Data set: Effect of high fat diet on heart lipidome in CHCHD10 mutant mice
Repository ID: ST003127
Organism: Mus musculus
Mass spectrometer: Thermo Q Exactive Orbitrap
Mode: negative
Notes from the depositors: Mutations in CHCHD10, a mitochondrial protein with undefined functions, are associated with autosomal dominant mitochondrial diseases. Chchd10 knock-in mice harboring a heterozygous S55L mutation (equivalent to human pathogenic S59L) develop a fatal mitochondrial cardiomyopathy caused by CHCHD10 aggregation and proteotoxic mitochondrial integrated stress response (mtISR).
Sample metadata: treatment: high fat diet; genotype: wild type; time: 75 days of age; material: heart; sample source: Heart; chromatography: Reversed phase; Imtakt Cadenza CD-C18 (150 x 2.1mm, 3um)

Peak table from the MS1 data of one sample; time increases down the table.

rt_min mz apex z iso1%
4.43 586.3163 5.3e4 1 37
4.45 807.2369 6.3e4 1 15
4.47 687.2773 5.5e5 1 30
4.47 739.2489 2.2e5 1 30
4.47 704.2687 1.4e5 1 32
4.47 749.2476 1.3e5 1 39
4.47 755.2649 1.1e5 1 45
4.47 703.2507 9.9e4 - -
4.47 817.2353 7.3e4 - -
4.47 1239.5850 7.1e4 1 91
4.47 719.2142 6.6e4 1 38
4.51 544.2688 2.2e5 1 33
4.51 239.1655 1.2e5 1 16
4.51 431.1283 6.4e4 1 19
4.53 522.2631 8.8e4 1 33
4.55 396.1466 1.8e5 1 21
4.55 379.1566 1.2e5 1 19
4.57 309.1748 1.5e5 1 16
4.61 279.1640 1.4e5 1 15
4.61 215.1655 1.1e5 1 14
4.63 555.2739 1.5e5 1 35
4.67 645.3062 3.4e5 1 36
4.69 512.3004 1.2e5 1 28
4.74 570.2854 7.8e4 1 31
4.78 562.3163 4.2e5 1 29
4.82 391.2863 2.4e5 1 26
4.84 421.2275 4.1e5 1 23
4.84 531.2740 1.9e5 1 29
4.84 501.3015 6.6e4 1 22
4.90 353.2009 7.7e4 1 19
4.96 563.2568 2.5e5 1 26
4.96 564.2962 6.8e4 - -
4.98 575.2608 8.9e4 - -
4.98 315.2541 5.8e4 - -
5.00 474.2626 2.0e5 1 20
5.00 749.2786 8.8e4 - -
5.00 1074.6041 7.5e4 - -
5.00 713.3782 7.5e4 - -
5.00 727.2981 7.1e4 1 40
5.00 762.2809 6.6e4 - -
5.00 894.2368 5.3e4 - -
5.02 512.2993 4.8e5 1 22
5.02 742.2891 4.3e5 1 35
5.02 758.2615 2.4e5 1 27
5.02 810.2769 2.0e5 1 42
5.02 1231.6355 1.5e5 1 75
5.02 410.2370 1.1e5 1 41
5.02 748.2646 1.0e5 - -
5.02 1263.6241 7.6e4 1 121
5.02 914.3741 7.3e4 1 42
5.02 762.2561 6.4e4 - -
5.02 816.2493 5.4e4 - -
5.04 602.3025 7.0e5 1 39
5.04 748.3059 4.3e5 1 32
5.04 732.2899 4.1e5 1 33
5.04 696.2921 3.4e5 - -
5.04 485.0690 3.1e5 1 24
5.04 1247.6502 2.7e5 1 61
5.04 697.3089 2.3e5 1 45
5.04 700.3462 1.5e5 1 27
5.04 757.2562 1.3e5 - -
5.04 1196.6538 1.3e5 1 86
5.04 800.2778 1.3e5 1 38
5.04 271.2280 1.3e5 - -
5.04 656.3579 1.3e5 1 51
5.04 826.2492 1.0e5 1 53
5.04 527.3162 9.0e4 1 28
5.04 1299.6209 8.9e4 - -
5.04 1169.6346 8.0e4 - -
5.04 691.3404 7.9e4 - -
5.04 726.3100 7.6e4 - -
5.04 816.2932 6.4e4 - -
5.04 1315.6369 6.1e4 1 68
5.04 878.5006 6.0e4 1 88
5.04 327.2330 5.4e4 - -
5.04 713.2837 5.3e4 - -
5.06 670.2901 1.7e5 1 38
5.06 764.2814 1.5e5 1 72
5.06 397.2265 1.1e5 - -
5.06 241.1809 9.7e4 - -
5.06 460.3283 9.1e4 - -
5.06 1309.6170 9.1e4 - -
5.06 557.2887 8.3e4 - -
5.06 878.2634 7.5e4 1 30
5.06 794.2601 6.8e4 1 43
5.06 825.2448 6.6e4 - -
5.06 784.2623 6.5e4 - -
5.06 699.3632 6.2e4 - -
5.06 646.3080 6.0e4 - -
5.06 862.2469 5.8e4 - -
5.06 913.3886 5.7e4 - -
5.08 612.2895 1.9e5 - -
5.08 233.1547 1.3e5 - -
5.08 738.2771 6.2e4 - -
5.10 386.2372 5.2e5 1 21
5.10 893.5204 5.3e4 - -
5.16 570.2837 2.9e5 - -
5.18 410.1620 1.8e5 1 17
5.18 393.1719 1.4e5 - -
5.19 892.5174 1.1e5 - -
